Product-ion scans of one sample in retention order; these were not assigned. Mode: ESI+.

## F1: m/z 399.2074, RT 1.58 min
(399.2069,100)
(339.1836,13)
(341.1996,2)
(340.1863,2)
(115.9338,2)
(133.9452,1)
(188.8994,1)
(397.1971,1)
(342.2003,1)
(361.1973,1)
(130.9811,1)
(148.9921,1)
(247.9247,1)
(121.0776,1)
(355.1820,1)
(173.0772,1)
(171.0680,1)
(393.9691,1)

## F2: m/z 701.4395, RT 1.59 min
(399.2072,100)
(400.2113,22)
(644.0132,11)
(401.2092,4)
(387.1702,3)
(325.2023,3)
(357.1926,2)
(341.2014,2)
(339.1853,2)
(383.2084,2)

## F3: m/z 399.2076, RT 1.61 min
(399.2070,100)
(339.1847,14)
(115.9350,8)
(247.9214,4)
(341.2009,3)
(357.1913,3)
(313.1286,2)
(133.9459,2)
(359.1799,2)
(148.9908,2)
(224.9275,2)
(182.0954,2)
(337.9567,2)
(178.9108,1)
(137.0783,1)
(341.1661,1)
(131.9486,1)

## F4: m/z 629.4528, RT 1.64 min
(325.2041,100)
(327.2202,42)
(326.2074,19)
(328.2203,7)
(341.1979,2)
(323.1880,2)

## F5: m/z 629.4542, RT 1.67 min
(325.2034,100)
(327.2182,45)
(326.2052,21)
(328.2225,9)
(343.2203,2)

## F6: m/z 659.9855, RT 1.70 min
(341.1990,100)
(357.1941,73)
(355.1801,34)
(342.2017,32)
(325.2031,28)
(339.1818,22)
(356.1805,15)
(343.2166,14)
(358.1978,12)
(355.2108,12)
(359.2103,8)
(327.2181,8)
(326.2082,8)
(340.1856,7)
(356.2209,6)
(345.2325,5)
(361.2248,4)
(342.1636,4)
(343.1745,3)
(344.2167,3)
(361.1959,3)
(602.0126,2)

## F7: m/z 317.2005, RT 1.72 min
(161.0757,100)
(119.0595,69)
(145.0785,65)
(133.0779,57)
(147.0944,56)
(175.0926,51)
(105.0431,50)
(179.0856,50)
(143.0621,46)
(159.0967,45)
(93.0416,43)
(131.0621,40)
(107.0590,39)
(149.0735,39)
(121.0765,38)
(157.0805,35)
(147.0587,35)
(197.1128,32)
(171.0965,32)
(211.1328,31)
(169.0806,30)
(183.0981,30)

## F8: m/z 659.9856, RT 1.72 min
(341.1988,100)
(357.1944,78)
(325.2032,31)
(355.1766,30)
(342.2038,24)
(339.1842,23)
(358.1989,21)
(355.2149,14)
(343.2112,12)
(340.1847,12)
(327.2222,9)
(359.2132,9)
(326.2061,6)
(356.1838,6)
(337.1732,5)
(361.2263,5)
(345.2253,5)
(328.2228,4)
(356.2188,4)
(344.2198,3)
(362.2264,3)
(622.0294,3)

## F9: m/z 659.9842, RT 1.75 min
(341.2001,100)
(357.1954,55)
(355.1789,24)
(342.2033,23)
(325.2036,21)
(339.1869,18)
(343.2130,18)
(327.2185,12)
(359.2076,12)
(356.1796,11)
(358.2043,11)
(355.2130,8)
(326.2080,6)
(344.2226,4)
(340.1893,4)
(357.1495,3)
(345.2298,3)
(361.2278,3)
(356.2259,3)
(328.2245,3)
(369.2028,2)
(345.1888,2)

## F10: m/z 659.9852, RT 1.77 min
(341.1999,100)
(357.1950,42)
(342.2054,30)
(355.1789,24)
(325.2027,20)
(343.2122,16)
(339.1831,14)
(358.1985,11)
(327.2178,11)
(355.2153,10)
(359.2063,8)
(326.2102,7)
(356.1857,6)
(344.2205,4)
(361.2232,4)
(328.2219,3)
(353.1642,3)
(345.2321,3)
(357.1566,3)
(343.1758,3)
(345.1966,2)
(340.1842,2)

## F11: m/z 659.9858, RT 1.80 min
(341.1986,100)
(357.1949,32)
(325.2029,30)
(342.2036,22)
(355.1823,19)
(339.1827,16)
(343.2102,16)
(355.2144,12)
(327.2222,12)
(361.2244,10)
(359.2139,8)
(363.2359,6)
(356.1841,5)
(326.1978,5)
(344.2155,5)
(358.1987,4)
(340.1855,4)
(345.2335,4)
(359.1781,3)
(345.1548,3)
(328.2229,3)
(522.0955,3)

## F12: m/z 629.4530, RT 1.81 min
(325.2035,100)
(327.2189,47)
(326.2070,25)
(328.2245,9)
(327.1793,3)
(345.2296,2)

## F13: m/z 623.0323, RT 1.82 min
(623.0318,100)
(540.0040,86)
(477.9858,33)
(558.0150,30)
(475.9905,19)
(393.9642,18)
(455.9831,17)
(415.9675,13)
(413.9712,13)
(331.9446,12)
(541.0081,11)
(351.9498,8)
(457.9789,7)
(289.9316,6)
(325.2038,5)
(395.9602,4)
(373.9577,4)
(269.9234,4)
(333.9398,4)
(353.9479,4)
(478.9842,4)
(290.9159,4)

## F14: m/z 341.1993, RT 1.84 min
(341.2003,100)
(339.1835,14)
(93.0419,6)
(159.1008,5)
(145.0833,5)
(173.0787,5)
(131.0640,4)
(203.0384,4)
(159.0573,4)
(175.0906,4)

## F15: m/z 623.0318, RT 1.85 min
(623.0323,100)
(540.0039,83)
(477.9846,30)
(558.0158,25)
(475.9896,19)
(393.9631,15)
(455.9818,14)
(413.9702,13)
(415.9659,11)
(331.9444,10)
(541.0059,10)
(351.9524,6)
(289.9324,6)
(457.9802,5)
(325.2055,5)
(478.9786,4)
(353.9465,4)
(395.9586,4)

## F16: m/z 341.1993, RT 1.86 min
(341.1992,100)
(339.1831,14)
(119.0610,6)
(93.0424,6)
(161.1142,4)
(276.9433,4)
(224.9270,4)
(123.0559,4)
(171.0959,4)
(283.1945,4)
(211.1362,4)
(266.0657,4)

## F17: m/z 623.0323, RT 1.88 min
(623.0314,100)
(540.0034,92)
(477.9847,37)
(558.0152,30)
(475.9898,21)
(393.9633,21)
(455.9825,18)
(413.9711,13)
(415.9664,12)
(541.0067,11)
(331.9446,10)
(351.9508,7)
(289.9308,7)
(333.9396,5)
(457.9805,5)
(325.2033,5)
(478.9848,4)
(287.9349,4)
(353.9469,4)
(269.9249,4)
(291.9264,4)
(329.9493,4)

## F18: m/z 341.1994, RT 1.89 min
(341.1978,100)
(163.1142,17)
(339.1800,14)
(119.0590,5)
(177.1476,5)
(133.0798,5)
(246.1707,5)
(131.0620,5)
(242.9093,4)
(79.0241,4)
(147.0945,4)
(201.0227,4)
(299.1890,3)
(160.1014,3)
(201.8832,3)
(175.0899,3)
(169.0808,3)
(171.0975,3)
(331.2099,3)
(164.1247,3)
(255.1891,3)

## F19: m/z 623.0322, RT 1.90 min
(623.0320,100)
(540.0038,83)
(477.9853,31)
(558.0159,30)
(393.9648,19)
(475.9895,17)
(455.9838,17)
(413.9709,12)
(415.9662,12)
(331.9445,10)
(541.0073,10)
(289.9313,7)
(351.9523,7)
(457.9788,6)
(333.9385,5)
(373.9575,4)
(395.9597,4)
(325.2041,4)
(290.9163,4)

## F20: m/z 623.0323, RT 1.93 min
(623.0318,100)
(540.0039,89)
(477.9850,34)
(558.0147,29)
(475.9892,20)
(393.9633,19)
(455.9822,16)
(415.9685,13)
(413.9709,12)
(331.9429,10)
(541.0062,9)
(351.9516,8)
(457.9789,6)
(325.2036,6)
(289.9330,6)
(290.9165,5)
(269.9240,4)
(353.9471,4)

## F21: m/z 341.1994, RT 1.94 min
(341.1988,100)
(339.1819,12)
(163.1158,9)
(246.1742,8)
(157.0811,7)
(109.0359,5)
(175.1264,4)
(203.0862,4)
(190.1372,4)
(145.0780,4)
(147.1002,3)
(162.1106,3)

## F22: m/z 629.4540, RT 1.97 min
(325.2036,100)
(327.2186,46)
(326.2076,32)
(328.2221,10)
(341.2003,3)
(329.2254,3)

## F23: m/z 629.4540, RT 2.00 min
(325.2035,100)
(327.2192,40)
(326.2094,22)
(328.2233,9)
(329.2375,2)

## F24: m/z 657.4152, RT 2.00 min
(341.2000,100)
(357.1955,37)
(339.1837,35)
(325.2027,21)
(355.2137,19)
(355.1829,17)
(342.2025,15)
(340.1838,7)
(343.2068,6)
(361.2295,6)
(358.1963,5)
(326.2072,5)
(356.1822,4)
(327.2193,4)
(359.2102,3)
(337.1636,3)
(422.8784,3)
(343.1715,3)
(344.2175,2)
(561.2612,2)
(359.2546,2)
(360.2110,2)

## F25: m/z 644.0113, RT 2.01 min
(325.2042,100)
(341.1995,89)
(327.2186,37)
(326.2061,27)
(342.2009,21)
(339.1825,18)
(644.0099,8)
(340.1903,6)
(343.2095,6)
(328.2225,4)
(323.1865,4)
(602.0217,3)
(401.2156,3)
(345.2249,3)

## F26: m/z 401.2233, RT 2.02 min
(401.2234,100)
(341.2008,35)
(342.2032,14)
(188.9006,13)
(399.2100,11)
(339.1779,9)
(115.9330,8)
(274.9441,6)
(247.9137,6)
(121.0374,5)
(161.0740,5)
(357.1680,5)
(95.0573,5)
(343.2189,5)
(133.9461,4)
(143.0617,4)
(183.0939,4)
(183.9905,4)
(399.2956,4)
(245.9311,4)
(295.1662,4)
(340.1877,4)

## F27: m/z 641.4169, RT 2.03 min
(325.2032,100)
(341.1987,80)
(327.2209,37)
(326.2064,21)
(339.1830,20)
(342.2047,13)
(343.2088,5)
(323.1911,5)
(602.0274,4)
(337.1740,2)

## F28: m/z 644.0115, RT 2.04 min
(325.2038,100)
(341.2000,88)
(327.2185,33)
(326.2068,25)
(339.1832,23)
(342.2039,23)
(328.2233,11)
(644.0113,10)
(343.2093,10)
(340.1833,5)
(357.1932,3)
(602.0258,3)
(327.1815,2)
(345.2328,2)

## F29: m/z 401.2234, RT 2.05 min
(401.2222,100)
(341.1978,24)
(399.2060,19)
(115.9341,8)
(133.9480,6)
(339.1847,5)
(209.0322,5)
(93.0423,5)
(232.9199,4)
(133.0760,4)
(373.1598,4)
(245.9313,4)
(295.1471,3)
(265.9314,3)
(289.0767,3)
(347.8514,3)
(186.9076,3)
(207.0521,3)
(148.9853,3)
(316.9804,3)
(143.0675,2)

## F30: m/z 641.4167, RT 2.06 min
(325.2036,100)
(341.1982,68)
(327.2198,26)
(326.2081,19)
(339.1835,17)
(342.2041,9)
(340.1852,4)
(602.0260,4)
(343.2098,4)
(328.2245,4)
(323.1880,3)
(337.1655,3)
(357.1923,2)

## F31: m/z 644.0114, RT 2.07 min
(341.1998,100)
(325.2045,96)
(327.2188,52)
(342.2030,26)
(326.2075,22)
(339.1845,16)
(644.0092,13)
(343.2136,10)
(328.2215,8)
(340.1844,6)
(345.2242,4)
(359.1966,3)
(387.1766,3)
(343.1744,2)
(329.2317,2)

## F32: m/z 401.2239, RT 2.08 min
(401.2224,100)
(341.1997,30)
(399.2100,26)
(339.1812,12)
(342.1993,7)
(115.9337,6)
(74.9021,4)
(133.9472,4)
(391.1757,4)
(206.9080,4)
(105.0417,3)
(313.1840,3)
(343.2199,3)
(201.1640,3)
(357.1905,2)

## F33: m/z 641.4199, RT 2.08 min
(325.2041,100)
(341.1991,68)
(327.2184,30)
(326.2062,19)
(339.1845,17)
(342.2049,14)
(323.1854,6)
(343.2140,5)
(340.1883,4)
(602.0173,3)
(357.1980,2)
(337.1687,2)

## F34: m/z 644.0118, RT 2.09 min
(325.2033,100)
(341.1999,98)
(327.2191,40)
(342.2036,28)
(326.2059,23)
(339.1831,17)
(328.2222,11)
(644.0074,10)
(343.2096,10)
(340.1841,6)
(357.1937,6)
(602.0192,4)
(323.1855,2)

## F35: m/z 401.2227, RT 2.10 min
(399.2074,100)
(401.2217,55)
(339.1828,41)
(341.1973,25)
(340.1871,9)
(133.9470,7)
(355.1494,7)
(115.9330,6)
(147.0949,4)
(359.1792,4)
(224.9214,4)
(278.9278,4)
(211.0883,4)
(98.9580,4)
(343.2181,4)
(342.2011,3)
(234.9158,3)
(187.1281,3)
(331.1830,3)
(159.0580,3)

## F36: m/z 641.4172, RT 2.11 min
(325.2032,100)
(341.1993,81)
(327.2196,32)
(339.1845,24)
(326.2093,21)
(342.2033,11)
(340.1869,6)
(343.2128,5)
(337.1677,4)
(328.2219,4)
(323.1887,4)
(357.1949,3)
(602.0176,3)
(327.1846,2)

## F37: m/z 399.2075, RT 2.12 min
(399.2074,100)
(339.1851,20)
(341.1992,6)
(115.9346,5)
(340.1866,4)
(133.9463,3)
(395.9614,1)
(198.1696,1)
(241.9725,1)
(221.0656,1)
(148.9890,1)
(189.1098,1)
(161.0738,1)
(117.9323,1)
(351.9515,1)
(295.1234,1)
(393.9626,1)
(255.8237,1)
(206.9108,1)
(224.1143,1)
(265.1927,1)

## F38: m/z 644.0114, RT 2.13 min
(341.1996,100)
(325.2031,95)
(327.2177,45)
(326.2068,31)
(342.2036,23)
(339.1837,21)
(644.0118,15)
(328.2226,13)
(343.2174,10)
(602.0209,6)
(399.2029,5)
(340.1862,3)
(341.1395,2)
(622.0296,2)
(343.1759,2)
(250.9269,2)
(329.2310,2)
(330.7002,2)

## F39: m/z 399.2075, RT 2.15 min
(399.2069,100)
(339.1835,19)
(340.1847,4)
(341.2019,2)
(115.9324,1)
(145.0811,1)
(133.9483,1)
(336.9374,1)
(148.0515,1)
(326.8588,1)
(164.0950,1)
(119.0596,1)
(95.0580,1)
(223.0522,1)
(91.0272,1)
(131.0613,1)
(209.1110,1)

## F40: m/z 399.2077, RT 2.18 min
(399.2070,100)
(339.1836,27)
(340.1819,4)
(341.1977,3)
(115.9355,3)
(161.0738,2)
(357.1978,1)
(133.9478,1)
(357.1593,1)
(93.0404,1)
(215.1286,1)
(312.9513,1)
(148.9955,1)
(319.1655,1)
(270.9166,1)
(311.9320,1)
(321.1738,1)
(211.0910,1)

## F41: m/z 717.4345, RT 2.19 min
(399.2077,100)
(400.2102,25)
(341.1984,11)
(401.2222,8)
(339.1865,5)
(342.2049,3)
(325.2017,3)
(387.2018,2)
(357.1907,2)

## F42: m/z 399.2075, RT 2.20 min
(399.2059,100)
(339.1838,41)
(341.1950,14)
(115.9352,11)
(340.1893,7)
(159.1004,7)
(133.9454,6)
(341.1628,6)
(198.1694,6)
(342.2035,5)
(393.9659,4)
(355.1820,4)
(121.0772,3)
(258.9990,3)
(206.9178,3)
(311.9327,3)

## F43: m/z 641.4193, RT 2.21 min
(325.2043,100)
(341.1983,96)
(327.2187,47)
(342.2019,18)
(326.2079,17)
(339.1835,17)
(328.2203,8)
(340.1873,6)
(323.1822,6)
(357.1967,4)
(602.0315,2)
(329.2222,2)
(622.0304,2)
(343.2135,2)
(399.2041,2)
(603.0170,2)

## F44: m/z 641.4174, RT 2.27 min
(325.2040,100)
(341.1995,79)
(327.2191,28)
(339.1852,25)
(326.2068,21)
(342.2026,11)
(328.2227,6)
(343.2143,4)
(340.1853,4)
(323.1851,3)
(602.0215,3)
(338.1696,2)
(357.1943,2)

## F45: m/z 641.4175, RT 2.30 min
(325.2029,100)
(341.1999,69)
(327.2184,34)
(339.1852,21)
(326.2072,17)
(342.2029,11)
(328.2228,6)
(340.1867,5)
(602.0203,5)
(343.2150,4)
(323.1917,4)
(337.1690,3)
(357.1959,3)

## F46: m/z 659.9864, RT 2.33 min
(341.1991,100)
(357.1964,27)
(325.2036,27)
(342.2019,25)
(355.1787,20)
(339.1827,17)
(343.2110,16)
(327.2189,13)
(355.2141,10)
(361.2254,10)
(345.1607,9)
(359.2146,8)
(345.2308,7)
(358.2021,7)
(356.1812,6)
(344.2242,5)
(326.2114,5)
(340.1839,5)
(356.2130,4)
(387.1781,4)
(360.2152,4)
(353.1628,3)

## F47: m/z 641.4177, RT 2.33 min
(325.2032,100)
(341.1992,84)
(326.2073,27)
(327.2193,25)
(339.1829,21)
(342.2043,19)
(323.1915,7)
(602.0221,7)
(343.2094,4)
(337.1657,4)
(328.2212,4)
(340.1874,3)
(357.1956,3)
(622.0321,2)

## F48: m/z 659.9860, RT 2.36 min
(341.2002,100)
(357.1959,35)
(325.2026,33)
(355.1810,24)
(342.2018,21)
(343.2166,17)
(359.2090,12)
(361.2291,11)
(345.1570,10)
(339.1839,9)
(327.2192,8)
(326.2061,7)
(340.1906,6)
(358.1996,6)
(341.1574,6)
(356.1781,4)
(328.2193,4)
(359.2470,4)
(345.2314,3)
(356.2250,3)
(288.9060,2)

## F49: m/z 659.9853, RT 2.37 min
(341.1991,100)
(357.1956,30)
(325.2043,28)
(355.1798,20)
(342.2018,19)
(343.2159,16)
(339.1798,14)
(327.2207,12)
(355.2171,10)
(345.1623,10)
(359.2094,9)
(326.2084,9)
(358.1963,8)
(356.1799,7)
(344.2154,5)
(361.2309,5)
(356.2153,3)
(343.1738,3)
(340.2032,3)
(622.0198,3)
(360.1888,2)
(394.0391,2)

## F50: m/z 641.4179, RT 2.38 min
(325.2040,100)
(341.1982,73)
(327.2184,27)
(326.2059,17)
(339.1839,14)
(342.2044,11)
(337.1639,4)
(328.2287,4)
(602.0334,3)
(340.1830,3)
(323.1896,2)
(357.1606,2)
(343.1771,2)

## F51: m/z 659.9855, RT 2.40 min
(341.1991,100)
(357.1946,47)
(325.2033,37)
(339.1840,22)
(342.2011,18)
(343.2125,15)
(355.1792,14)
(359.2091,14)
(355.2119,13)
(327.2225,11)
(326.2086,10)
(345.2276,7)
(358.1985,6)
(361.2278,6)
(340.1921,5)
(356.2237,5)
(344.2193,4)
(343.1769,4)
(356.1831,4)
(327.1898,2)
(328.2204,2)
(323.1984,2)

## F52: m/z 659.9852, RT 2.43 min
(341.1993,100)
(357.1951,36)
(342.2029,29)
(325.2037,26)
(355.1802,17)
(359.2064,16)
(343.2076,15)
(327.2194,15)
(339.1813,15)
(355.2127,12)
(340.1894,9)
(358.1950,7)
(345.2313,6)
(326.2083,6)
(356.1853,6)
(328.2253,4)
(361.2262,4)
(357.1505,3)
(360.2514,3)
(344.2219,3)
(353.1656,3)
(323.1893,2)

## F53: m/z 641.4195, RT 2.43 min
(325.2051,100)
(341.1987,81)
(327.2184,38)
(326.2077,24)
(339.1837,17)
(342.2011,13)
(323.1879,6)
(343.2216,5)
(602.0198,3)
(340.1812,3)
(357.1992,3)
(328.2229,3)
(337.1679,3)
(359.1777,2)

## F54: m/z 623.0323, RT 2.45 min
(623.0317,100)
(540.0040,94)
(477.9860,38)
(558.0154,28)
(475.9890,21)
(393.9647,21)
(455.9833,18)
(331.9439,12)
(413.9718,11)
(415.9675,11)
(541.0082,10)
(351.9519,8)
(457.9792,7)
(289.9320,6)
(325.2039,5)
(269.9240,5)
(287.9366,5)
(329.9497,4)
(478.9861,4)
(353.9467,4)
(373.9562,4)
(125.9666,4)

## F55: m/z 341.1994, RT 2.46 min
(341.1986,100)
(339.1847,18)
(147.0962,6)
(119.0613,5)
(121.0787,5)
(229.0936,5)
(84.9322,5)
(135.0580,5)
(177.1454,4)
(145.0823,4)
(163.0908,4)
(183.0990,4)

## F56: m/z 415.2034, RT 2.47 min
(415.2028,100)
(355.1802,69)
(337.1675,16)
(356.1837,15)
(357.1918,6)
(188.9008,6)
(305.0995,6)
(353.1504,5)
(413.1895,5)
(107.0564,5)
(295.1920,5)
(338.1727,5)
(249.1077,5)
(397.1926,5)
(279.1201,5)
(260.9130,4)
(345.1613,4)

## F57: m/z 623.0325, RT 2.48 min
(623.0313,100)
(540.0034,90)
(477.9856,34)
(558.0154,28)
(475.9901,19)
(393.9639,18)
(455.9832,16)
(413.9709,11)
(415.9671,11)
(541.0053,10)
(331.9435,9)
(351.9506,6)
(457.9806,5)
(289.9313,5)
(325.2034,4)
(353.9470,4)
(287.9370,4)
(559.0184,4)

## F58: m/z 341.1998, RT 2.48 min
(341.2006,100)
(339.1850,14)
(105.0423,6)
(145.0783,6)
(95.0593,6)
(84.0515,4)
(149.0768,4)
(84.9284,4)
(165.0710,4)
(175.1291,3)
(297.1678,3)
(162.9832,3)
(177.1462,3)
(213.1466,3)

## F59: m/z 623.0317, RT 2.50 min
(623.0316,100)
(540.0037,89)
(477.9860,31)
(558.0140,26)
(393.9644,18)
(475.9892,18)
(455.9825,14)
(413.9716,11)
(415.9669,10)
(541.0059,10)
(331.9435,9)
(351.9536,6)
(289.9323,6)
(457.9776,5)
(269.9244,4)
(353.9480,4)
(373.9542,4)

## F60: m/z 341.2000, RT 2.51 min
(341.1989,100)
(339.1837,11)
(119.0584,5)
(93.0409,5)
(285.2085,5)
(107.0583,4)
(154.0445,4)
(131.0627,4)
(180.0810,4)
(159.0962,4)
(273.1063,3)
(145.0763,3)
(187.1324,3)
(197.1152,3)
(82.0435,3)
(111.0568,3)
(95.0213,3)
(186.1166,3)
(253.0542,3)
(191.0110,3)

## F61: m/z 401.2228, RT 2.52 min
(401.2244,100)
(341.2003,21)
(399.2060,6)
(339.1857,5)
(342.2036,4)
(115.9347,4)
(159.0962,2)
(95.0572,2)
(133.9462,2)
(131.0615,2)
(254.0560,2)
(215.0431,2)
(299.0665,2)
(121.0787,2)
(340.1891,2)
(219.0490,1)
(357.2159,1)
(331.0836,1)
(225.1562,1)

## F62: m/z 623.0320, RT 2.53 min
(623.0315,100)
(540.0032,93)
(477.9858,35)
(558.0153,26)
(393.9642,21)
(475.9904,18)
(455.9832,17)
(413.9700,14)
(415.9655,13)
(331.9444,9)
(541.0082,8)
(351.9532,8)
(289.9299,7)
(457.9795,6)
(269.9236,4)
(287.9354,4)
(333.9405,4)

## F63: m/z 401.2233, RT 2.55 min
(401.2232,100)
(341.1975,35)
(133.9462,11)
(131.0608,11)
(339.1842,11)
(117.0457,10)
(399.2095,10)
(115.9334,8)
(159.0953,8)
(105.0405,7)
(257.1015,6)
(342.2056,6)
(107.0594,6)
(175.0877,5)
(181.0880,5)
(183.0132,5)
(198.1713,5)
(396.9846,5)
(205.0083,5)
(225.1478,5)
(357.1646,4)
(100.9169,4)

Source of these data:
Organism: Sarcophyton glaucum
Acquired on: maXis
Sample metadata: method: C18 reverse phase, ESI positive, maXis; material: soft coral, dried; extract: dichloromethane-methanol (1:1); setting: marine, 5-30 m depth
Project: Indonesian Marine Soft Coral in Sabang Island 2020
